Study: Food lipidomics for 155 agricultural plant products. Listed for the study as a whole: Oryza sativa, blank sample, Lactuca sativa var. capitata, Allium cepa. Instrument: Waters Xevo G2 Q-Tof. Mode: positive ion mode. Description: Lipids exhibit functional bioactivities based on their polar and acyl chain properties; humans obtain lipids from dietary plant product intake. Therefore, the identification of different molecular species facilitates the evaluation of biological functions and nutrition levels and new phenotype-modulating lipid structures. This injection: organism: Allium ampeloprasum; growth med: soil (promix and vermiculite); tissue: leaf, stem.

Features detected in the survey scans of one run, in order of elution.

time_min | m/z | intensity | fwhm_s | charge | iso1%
0.07 | 155.976 | 2.8e2 | 2 | - | -
0.09 | 123.084 | 3.0e2 | 2 | - | -
0.09 | 170.130 | 4.4e2 | 3 | - | -
0.09 | 155.972 | 3.5e2 | 3 | - | -
0.11 | 197.002 | 8.2e2 | 1 | - | -
0.12 | 188.964 | 3.9e2 | 2 | - | -
0.16 | 190.961 | 7.8e2 | 6 | - | -
0.17 | 171.151 | 3.7e2 | 4 | - | -
0.17 | 118.086 | 3.4e2 | 2 | - | -
0.18 | 155.975 | 5.4e2 | 2 | - | -
0.19 | 170.130 | 4.0e2 | 3 | - | -
0.19 | 171.155 | 3.1e2 | 3 | - | -
0.20 | 188.962 | 6.0e2 | 4 | - | -
0.21 | 147.934 | 6.4e2 | 4 | - | -
0.21 | 197.006 | 5.7e2 | 3 | - | -
0.21 | 149.024 | 3.4e2 | 2 | - | -
0.22 | 190.958 | 6.2e2 | 4 | - | -
0.23 | 365.105 | 5.8e2 | 2 | - | -
0.23 | 170.135 | 3.3e2 | 2 | - | -
0.23 | 557.125 | 4.7e2 | 5 | - | -
0.23 | 149.932 | 2.7e2 | 2 | - | -
0.24 | 151.076 | 9.8e2 | 2 | - | -
0.24 | 123.059 | 4.7e2 | 3 | - | -
0.24 | 221.029 | 3.2e2 | 1 | - | -
0.24 | 395.075 | 1.1e3 | 2 | - | -
0.24 | 138.090 | 6.5e2 | 3 | - | -
0.24 | 277.071 | 5.1e2 | 2 | - | -
0.24 | 427.171 | 1.4e3 | 6 | 1 | 28
0.24 | 873.202 | 9.8e2 | 2 | - | -
0.24 | 287.058 | 8.3e2 | 2 | - | -
0.24 | 325.121 | 4.4e2 | 4 | - | -
0.24 | 168.106 | 2.7e2 | 2 | - | -
0.25 | 180.090 | 9.2e2 | 4 | - | -
0.25 | 715.022 | 6.5e2 | 5 | - | -
0.25 | 335.116 | 5.6e2 | 4 | - | -
0.25 | 382.088 | 4.6e2 | 2 | - | -
0.25 | 843.195 | 3.8e2 | 1 | - | -
0.25 | 198.100 | 3.3e2 | 4 | - | -
0.25 | 165.055 | 3.2e2 | 2 | - | -
0.25 | 321.130 | 2.8e2 | 2 | - | -
0.25 | 332.129 | 2.7e2 | 2 | - | -
0.25 | 138.057 | 1.1e3 | 4 | - | -
0.25 | 409.167 | 9.9e2 | 2 | - | -
0.25 | 407.030 | 6.7e2 | 3 | - | -
0.25 | 176.014 | 6.2e2 | 2 | - | -
0.25 | 139.915 | 5.1e2 | 1 | - | -
0.25 | 301.029 | 4.0e2 | 2 | - | -
0.25 | 291.050 | 3.8e2 | 3 | - | -
0.26 | 568.985 | 7.9e2 | 10 | - | -
0.26 | 352.098 | 7.2e2 | 3 | - | -
0.26 | 184.085 | 6.7e2 | 4 | - | -
0.26 | 381.323 | 4.9e2 | 2 | - | -
0.26 | 291.089 | 3.8e2 | 3 | - | -
0.27 | 145.054 | 1.4e3 | 4 | - | -
0.27 | 425.160 | 1.2e3 | 4 | - | -
0.27 | 207.141 | 1.0e3 | 5 | - | -
0.27 | 170.084 | 9.8e2 | 4 | - | -
0.27 | 163.063 | 6.7e2 | 4 | - | -
0.27 | 182.191 | 6.5e2 | 3 | - | -
0.27 | 378.014 | 4.2e2 | 6 | - | -
0.27 | 189.100 | 4.0e2 | 3 | - | -
0.27 | 130.160 | 3.8e2 | 3 | - | -
0.27 | 175.152 | 3.3e2 | 4 | - | -
0.28 | 127.041 | 1.4e3 | 4 | - | -
0.28 | 450.995 | 1.1e3 | 2 | - | -
0.28 | 719.021 | 1.0e3 | 3 | - | -
0.28 | 314.139 | 9.9e2 | 4 | - | -
0.28 | 104.109 | 6.4e2 | 3 | - | -
0.28 | 520.033 | 3.3e2 | 6 | - | -
0.28 | 317.005 | 3.2e2 | 4 | - | -
0.29 | 681.062 | 1.5e3 | 8 | - | -
0.29 | 183.017 | 1.4e3 | 4 | - | -
0.29 | 536.021 | 1.4e3 | 8 | - | -
0.29 | 165.105 | 1.3e3 | 6 | - | -
0.29 | 390.993 | 1.1e3 | 6 | - | -
0.29 | 151.079 | 7.8e2 | 6 | - | -
0.29 | 197.047 | 7.7e2 | 4 | - | -
0.29 | 573.007 | 7.6e2 | 8 | - | -
0.29 | 523.027 | 5.7e2 | 6 | - | -
0.29 | 287.001 | 5.3e2 | 2 | - | -
0.29 | 368.968 | 2.9e2 | 3 | - | -
0.29 | 170.127 | 2.7e2 | 8 | - | -
0.30 | 533.007 | 1.3e3 | 6 | - | -
0.30 | 223.046 | 8.1e2 | 5 | - | -
0.30 | 370.061 | 6.2e2 | 6 | - | -
0.30 | 427.021 | 5.4e2 | 7 | - | -
0.30 | 197.119 | 4.9e2 | 8 | - | -
0.30 | 191.144 | 4.8e2 | 8 | - | -
0.30 | 219.055 | 4.4e2 | 7 | - | -
0.32 | 517.035 | 1.4e3 | 4 | - | -
0.32 | 377.026 | 1.4e3 | 6 | - | -
0.32 | 371.031 | 1.1e3 | 9 | - | -
0.32 | 215.058 | 1.0e3 | 6 | - | -
0.32 | 551.012 | 9.5e2 | 8 | - | -
0.32 | 177.037 | 8.6e2 | 8 | - | -
0.32 | 533.027 | 7.9e2 | 6 | - | -
0.32 | 447.030 | 7.8e2 | 6 | - | -
0.32 | 127.025 | 6.9e2 | 10 | - | -
0.32 | 143.004 | 5.9e2 | 8 | - | -
0.32 | 683.064 | 5.5e2 | 6 | - | -
0.32 | 661.040 | 4.5e2 | 8 | - | -
0.32 | 157.128 | 3.6e2 | 5 | - | -
0.35 | 447.017 | 7.9e2 | 8 | - | -
0.35 | 453.013 | 7.8e2 | 6 | - | -
0.35 | 225.146 | 7.3e2 | 10 | - | -
0.35 | 370.995 | 6.9e2 | 9 | - | -
0.35 | 430.044 | 6.8e2 | 8 | - | -
0.35 | 171.151 | 6.6e2 | 11 | - | -
0.35 | 399.332 | 6.1e2 | 7 | - | -
0.35 | 697.047 | 4.3e2 | 8 | - | -
0.35 | 293.000 | 3.9e2 | 6 | - | -
0.37 | 301.012 | 1.3e3 | 4 | - | -
0.37 | 482.915 | 8.2e2 | 4 | - | -
0.37 | 206.071 | 7.3e2 | 9 | - | -
0.37 | 573.047 | 4.5e2 | 4 | - | -
0.37 | 147.050 | 4.5e2 | 15 | - | -
0.37 | 153.073 | 4.4e2 | 11 | - | -
0.37 | 204.056 | 3.9e2 | 6 | - | -
0.37 | 374.020 | 3.9e2 | 8 | - | -
0.39 | 415.066 | 1.3e3 | 6 | - | -
0.39 | 115.061 | 9.5e2 | 10 | - | -
0.39 | 305.016 | 6.9e2 | 5 | - | -
0.39 | 360.939 | 5.8e2 | 7 | - | -
0.39 | 131.034 | 4.9e2 | 14 | - | -
0.39 | 125.010 | 4.5e2 | 9 | - | -
0.39 | 663.061 | 3.3e2 | 12 | - | -
0.39 | 439.030 | 2.7e2 | 6 | - | -
0.40 | 217.050 | 1.0e3 | 7 | - | -
0.40 | 147.013 | 9.3e2 | 8 | - | -
0.40 | 314.970 | 7.3e2 | 6 | - | -
0.40 | 328.042 | 5.9e2 | 6 | - | -
0.40 | 112.032 | 3.7e2 | 8 | - | -
0.41 | 130.040 | 1.3e3 | 6 | - | -
0.41 | 147.031 | 7.9e2 | 13 | - | -
0.41 | 139.115 | 7.7e2 | 9 | - | -
0.41 | 201.044 | 6.0e2 | 14 | - | -
0.41 | 109.104 | 4.2e2 | 5 | - | -
0.41 | 190.959 | 4.1e2 | 7 | - | -
0.41 | 475.106 | 3.4e2 | 7 | - | -
0.41 | 329.078 | 3.4e2 | 5 | - | -
0.41 | 170.076 | 3.2e2 | 12 | - | -
0.41 | 178.125 | 2.8e2 | 5 | - | -
0.43 | 111.028 | 1.2e3 | 8 | - | -
0.43 | 307.030 | 1.2e3 | 6 | - | -
0.43 | 165.040 | 1.2e3 | 6 | - | -
0.43 | 485.046 | 8.7e2 | 7 | - | -
0.43 | 432.086 | 6.5e2 | 3 | - | -
0.43 | 329.065 | 5.6e2 | 6 | - | -
0.43 | 141.074 | 4.1e2 | 12 | - | -
0.43 | 178.988 | 3.7e2 | 4 | - | -
0.43 | 401.034 | 3.5e2 | 6 | - | -
0.43 | 239.059 | 3.1e2 | 6 | - | -
0.43 | 137.097 | 3.0e2 | 9 | - | -
0.43 | 118.086 | 3.0e2 | 6 | - | -
0.45 | 217.020 | 7.2e2 | 6 | - | -
0.45 | 329.038 | 6.5e2 | 4 | - | -
0.45 | 187.126 | 5.9e2 | 6 | - | -
0.45 | 163.006 | 5.9e2 | 9 | - | -
0.45 | 149.931 | 5.8e2 | 4 | - | -
0.45 | 179.003 | 4.9e2 | 12 | - | -
0.45 | 176.970 | 3.8e2 | 6 | - | -
0.45 | 309.958 | 2.8e2 | 4 | - | -
0.47 | 169.070 | 9.2e2 | 10 | - | -
0.47 | 114.048 | 7.0e2 | 6 | - | -
0.47 | 192.980 | 5.9e2 | 3 | - | -
0.47 | 347.026 | 4.6e2 | 8 | - | -
0.47 | 154.968 | 4.4e2 | 10 | - | -
0.47 | 170.130 | 3.7e2 | 7 | - | -
0.47 | 173.049 | 3.4e2 | 6 | - | -
0.47 | 237.022 | 1.1e3 | 4 | - | -
0.47 | 136.958 | 6.4e2 | 19 | - | -
0.47 | 251.019 | 4.8e2 | 4 | - | -
0.47 | 453.013 | 4.6e2 | 4 | - | -
0.47 | 347.019 | 3.8e2 | 7 | - | -
0.48 | 487.058 | 9.2e2 | 5 | - | -
0.48 | 383.094 | 9.1e2 | 10 | - | -
0.48 | 309.948 | 5.7e2 | 5 | - | -
0.48 | 205.075 | 4.5e2 | 6 | - | -
0.48 | 589.018 | 3.9e2 | 9 | - | -
0.48 | 469.012 | 3.4e2 | 9 | - | -
0.49 | 104.984 | 1.5e3 | 10 | - | -
0.49 | 283.158 | 7.5e2 | 8 | - | -
0.49 | 432.942 | 6.5e2 | 3 | - | -
0.49 | 207.142 | 4.8e2 | 5 | - | -
0.49 | 445.012 | 4.4e2 | 6 | - | -
0.49 | 118.090 | 4.2e2 | 4 | - | -
0.49 | 139.110 | 4.0e2 | 8 | - | -
0.51 | 345.096 | 9.3e2 | 9 | 1 | 16
0.51 | 228.196 | 2.7e2 | 7 | - | -
0.52 | 187.136 | 1.1e3 | 10 | - | -
0.52 | 147.117 | 1.1e3 | 7 | - | -
0.52 | 591.027 | 6.6e2 | 6 | - | -
0.52 | 226.970 | 6.5e2 | 9 | - | -
0.52 | 251.114 | 5.0e2 | 4 | - | -
0.52 | 141.072 | 2.8e2 | 5 | - | -
0.54 | 227.165 | 1.4e3 | 7 | - | -
0.54 | 318.979 | 1.1e3 | 10 | - | -
0.54 | 341.044 | 4.1e2 | 3 | - | -
0.54 | 517.022 | 3.8e2 | 5 | - | -
0.54 | 199.184 | 3.3e2 | 7 | - | -
